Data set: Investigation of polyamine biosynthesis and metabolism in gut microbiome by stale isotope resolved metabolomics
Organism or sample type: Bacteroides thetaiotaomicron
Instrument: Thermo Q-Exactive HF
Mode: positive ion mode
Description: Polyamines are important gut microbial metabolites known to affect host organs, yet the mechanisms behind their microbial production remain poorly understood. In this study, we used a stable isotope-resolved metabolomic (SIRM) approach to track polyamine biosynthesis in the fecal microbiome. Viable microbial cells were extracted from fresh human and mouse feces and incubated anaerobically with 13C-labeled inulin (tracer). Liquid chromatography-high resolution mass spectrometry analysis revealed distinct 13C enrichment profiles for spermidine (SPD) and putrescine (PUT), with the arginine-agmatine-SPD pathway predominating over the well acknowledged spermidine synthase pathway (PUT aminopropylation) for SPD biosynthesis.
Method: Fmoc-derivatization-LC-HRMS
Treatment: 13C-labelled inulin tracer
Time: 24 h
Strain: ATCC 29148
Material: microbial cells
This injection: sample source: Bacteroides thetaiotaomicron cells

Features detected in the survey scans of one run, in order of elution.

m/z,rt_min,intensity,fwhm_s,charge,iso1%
91.0281,6.74,1.1e6,60,-,-
130.0653,6.76,4.2e6,7,-,-
88.0237,6.78,9.4e5,8,-,-
271.0601,6.79,5.3e6,11,1,16
230.2480,6.79,4.2e6,9,1,17
260.2585,6.79,1.2e6,10,1,23
394.3106,6.79,7.6e5,8,1,27
289.1547,6.79,7.1e5,12,1,30
243.1017,6.83,6.6e6,13,1,18
88.0237,6.83,8.5e5,6,-,-
102.0134,6.85,7.0e6,4,-,-
171.0346,6.85,1.8e6,117,-,-
118.0865,6.85,1.5e6,9,-,-
479.2290,6.85,1.5e6,15,-,-
362.3264,6.86,5.7e6,9,1,22
82.5377,6.86,2.8e6,17,-,-
318.2794,6.87,3.3e6,8,1,29
102.0135,6.88,7.0e6,7,-,-
465.2133,6.88,3.9e6,12,1,26
334.2951,6.88,2.3e6,10,1,19
219.1744,6.88,1.7e6,9,1,16
252.0838,6.88,1.6e6,10,2,24
406.3528,6.88,9.0e5,8,1,32
248.1282,6.89,7.1e6,12,1,17
250.1438,6.92,5.0e6,11,-,-
218.5627,6.92,3.0e6,11,2,23
94.0456,6.92,2.1e6,49,-,-
166.0864,6.92,1.6e6,13,-,-
440.1397,6.92,1.4e6,11,-,-
259.0916,6.92,1.1e6,17,-,-
118.9842,6.92,9.1e5,123,-,-
381.1445,6.92,9.0e5,10,-,-
252.1506,6.92,8.1e5,10,-,-
411.1132,6.92,7.8e5,11,1,28
202.0822,6.93,8.7e5,11,-,-
226.1802,6.94,3.4e6,11,1,15
438.2024,6.95,7.1e6,12,1,26
369.1446,6.95,4.6e6,10,1,18
120.0810,6.95,2.0e6,9,-,-
114.0917,6.95,1.9e6,17,-,-
242.1135,6.95,1.8e6,11,1,12
244.1908,6.95,1.6e6,11,1,13
251.1472,6.95,1.0e6,12,-,-
447.1663,6.95,1.0e6,11,1,28
238.5783,6.95,9.5e5,8,-,-
480.1711,6.95,8.9e5,11,1,27
355.1285,6.95,8.3e5,11,1,22
247.5836,6.96,1.4e6,13,2,27
272.2584,6.96,1.0e6,8,-,-
213.0546,6.96,8.2e5,13,-,-
264.2630,6.98,1.1e6,10,1,20
258.2429,6.99,4.3e6,10,1,22
250.1122,6.99,3.8e6,10,1,13
260.2496,6.99,2.7e6,9,1,22
508.2079,6.99,1.9e6,13,1,30
262.2563,6.99,1.8e6,10,-,-
88.0237,6.99,1.1e6,6,-,-
605.1987,6.99,7.1e5,10,1,41
388.1213,7.00,5.4e6,12,1,26
216.1595,7.00,1.9e6,12,-,-
213.5378,7.00,8.0e5,10,2,27
430.0901,7.00,7.5e5,12,1,32
222.5431,7.01,7.1e5,12,-,-
256.2635,7.06,8.7e5,9,-,-
114.0916,7.07,2.2e6,7,-,-
295.2268,7.07,1.4e6,10,1,19
205.6144,7.07,1.2e6,10,2,22
245.5861,7.07,1.0e6,11,2,29
195.1381,7.07,8.7e5,13,-,-
494.1867,7.07,8.0e5,10,1,32
94.0456,7.08,2.2e6,19,-,-
453.2214,7.10,2.6e6,13,1,15
254.5914,7.10,1.2e6,13,2,36
104.5074,7.10,7.5e5,102,-,-
163.0390,7.11,5.8e6,13,1,13
412.1866,7.11,4.0e6,11,1,30
466.1975,7.11,1.6e6,12,1,30
436.1773,7.11,1.5e6,10,1,16
256.1291,7.12,1.5e6,12,1,13
523.2189,7.12,1.5e6,13,-,-
417.1557,7.12,1.4e6,12,-,-
132.0656,7.13,2.9e6,6,-,-
232.5783,7.13,2.2e6,12,2,27
88.0236,7.13,1.2e6,4,-,-
244.5880,7.14,1.2e6,13,-,-
410.1980,7.14,8.5e5,10,-,-
212.1030,7.15,4.4e6,12,1,11
364.6177,7.15,3.0e6,16,-,-
281.0864,7.15,7.4e5,11,-,-
677.2349,7.16,8.6e5,11,-,-
548.1425,7.17,1.6e6,17,-,-
437.1289,7.17,1.2e6,12,-,-
169.0972,7.17,9.6e5,11,-,-
316.2847,7.17,8.8e5,18,-,-
414.1128,7.17,8.7e5,14,-,-
544.2039,7.17,7.6e5,10,2,59
186.1238,7.18,1.7e6,11,-,-
176.0554,7.18,1.6e6,12,-,-
244.0863,7.19,4.0e6,13,1,6
132.0656,7.19,3.9e6,7,1,7
